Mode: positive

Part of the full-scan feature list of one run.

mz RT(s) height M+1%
109.522 901 1.2e1 -
577.557 901 1.0e1 -
313.913 901 2.1e1 -
518.476 901 1.4e1 -
153.963 901 1.0e1 -
101.013 902 3.1e1 -
114.015 902 2.1e1 -
592.574 902 1.8e1 -
102.128 902 1.4e1 -
124.967 902 1.4e1 -
470.482 902 1.2e1 -
244.890 903 2.6e1 -
524.527 903 2.3e1 -
146.982 903 1.8e1 -
447.263 903 1.4e1 -
605.583 903 7.1e0 -
138.978 903 3.4e1 -
258.898 903 1.4e1 -
304.887 903 9.1e0 -
236.168 903 7.1e0 -
500.517 903 7.1e0 -
140.960 904 2.4e1 -
156.994 904 2.0e1 -
562.533 904 1.6e1 -
354.950 904 1.5e1 -
163.998 904 1.4e1 -
652.693 904 1.0e1 -
271.255 904 1.0e1 -
112.193 904 7.1e0 -
113.071 904 5.1e0 -
224.994 904 1.4e1 -
101.972 904 8.2e0 -
634.633 905 1.9e1 -
102.509 905 1.6e1 -
507.271 905 1.1e1 -
101.010 905 3.9e1 -
113.517 905 1.7e1 -
109.518 905 1.6e1 -
131.535 905 8.1e0 -
112.231 905 6.1e0 -
512.506 906 1.4e1 -
590.564 906 1.9e1 -
110.521 906 1.6e1 -
539.538 906 8.1e0 -
652.588 906 7.1e0 -
100.955 907 1.6e1 -
147.962 907 9.7e0 -
574.534 907 1.9e1 -
548.531 907 1.8e1 -
302.897 907 1.7e1 -
313.913 908 2.8e1 -
103.961 908 1.8e1 -
482.467 908 1.4e1 -
110.524 908 1.4e1 -
124.972 908 1.0e1 -
113.360 908 5.1e0 -
498.505 908 1.6e1 -
185.989 908 1.3e1 -
579.566 908 1.1e1 -
159.970 908 8.1e0 -
520.491 909 1.9e1 -
582.603 909 1.7e1 -
646.640 909 1.0e1 -
154.971 909 2.0e1 -
568.590 909 1.6e1 -
538.540 910 2.6e1 -
117.962 910 2.4e1 -
101.965 910 1.4e1 -
109.522 910 1.2e1 -
630.596 910 1.1e1 -
142.993 910 4.0e1 -
178.994 910 1.2e1 -
111.592 910 8.1e0 -
286.910 911 2.6e1 -
622.623 911 2.3e1 -
494.468 911 2.1e1 -
494.809 911 3.2e1 -
524.524 911 2.3e1 -
112.647 911 7.1e0 -
125.975 912 1.8e1 -
498.497 912 1.6e1 -
302.904 912 2.5e1 -
100.959 912 2.5e1 -
620.607 912 1.8e1 -
244.881 912 1.8e1 -
676.670 912 1.2e1 -
618.584 912 1.1e1 -
149.029 912 7.3e0 -
391.827 912 7.1e0 -
167.987 913 2.3e1 -
110.967 913 1.4e1 -
272.895 913 9.1e0 -
580.567 913 2.7e1 -
634.633 913 2.4e1 -
602.575 913 1.3e1 -
566.571 914 2.0e1 -
546.499 914 2.1e1 -
511.507 914 1.6e1 -
111.916 914 1.4e1 -
563.543 914 1.2e1 -
117.966 915 2.7e1 -
578.575 915 2.4e1 -
608.618 915 2.3e1 -
111.859 915 1.1e1 -
105.962 915 9.1e0 -
156.993 915 2.3e1 -
537.549 915 1.0e1 -
590.565 916 2.0e1 -
506.475 916 1.8e1 -
575.404 916 1.0e1 -
673.675 916 8.1e0 -
526.537 916 2.2e1 -
594.598 916 2.1e1 -
508.478 916 2.0e1 -
579.545 916 1.0e1 -
598.631 916 9.6e0 -
256.917 917 2.9e1 -
100.964 917 2.3e1 -
101.973 917 1.2e1 -
574.523 917 1.5e1 -
136.021 917 1.4e1 -
112.967 917 1.4e1 -
567.570 918 1.5e1 -
149.026 918 9.3e0 -
102.090 918 9.1e0 -
156.997 918 1.7e1 -
541.552 918 1.1e1 -
453.785 919 3.4e1 -
536.526 919 3.1e1 -
109.523 919 1.5e1 -
662.658 919 1.4e1 -
413.273 919 1.1e1 -
716.189 919 1.1e1 -
538.525 919 2.5e1 -
534.501 919 2.3e1 -
158.964 919 2.2e1 -
618.593 920 1.7e1 -
588.555 920 1.6e1 -
630.585 920 1.5e1 -
484.506 920 1.2e1 -
153.968 920 6.1e0 -
616.579 920 1.9e1 -
105.956 920 8.1e0 -
114.017 921 2.9e1 -
546.506 921 2.1e1 -
241.893 921 4.1e1 -
138.979 921 3.4e1 -
632.613 921 2.1e1 -
620.613 922 3.1e1 -
606.604 922 2.8e1 -
523.512 922 2.1e1 -
650.669 922 1.5e1 -
563.528 922 1.2e1 -
111.693 922 1.1e1 -
514.534 922 1.0e1 -
554.565 922 3.6e1 -
522.503 922 2.8e1 -
590.556 922 2.7e1 -
715.213 922 1.9e1 -
482.487 922 1.6e1 -
109.520 922 1.1e1 -
684.657 922 1.1e1 -
494.817 923 2.6e1 -
664.688 923 1.6e1 -
558.515 923 1.6e1 -
273.167 923 8.6e0 -
634.630 923 2.5e1 -
693.645 923 1.6e1 -
511.501 923 1.4e1 -
692.631 924 2.1e1 -
607.610 924 1.6e1 -
532.476 924 1.4e1 -
638.676 924 1.3e1 -
514.514 924 9.3e0 -
662.639 925 2.1e1 -
137.969 925 2.0e1 -
102.129 925 1.9e1 -
600.545 925 1.4e1 -
598.614 925 1.2e1 -
552.556 925 3.4e1 -
580.589 925 2.1e1 -
256.913 925 2.0e1 -
110.523 925 1.6e1 -
136.028 925 1.1e1 -
562.526 926 2.7e1 -
540.553 926 3.8e1 -
576.531 926 1.8e1 -
574.539 927 2.3e1 -
114.020 927 2.1e1 -
244.894 927 1.8e1 -
497.490 927 1.2e1 -
550.534 927 3.9e1 -
142.992 927 3.6e1 -
165.990 927 3.0e1 -
443.337 927 1.2e1 -
453.792 928 3.7e1 -
102.510 928 1.2e1 -
156.991 928 2.3e1 -
163.992 928 2.2e1 -
102.131 928 2.1e1 -
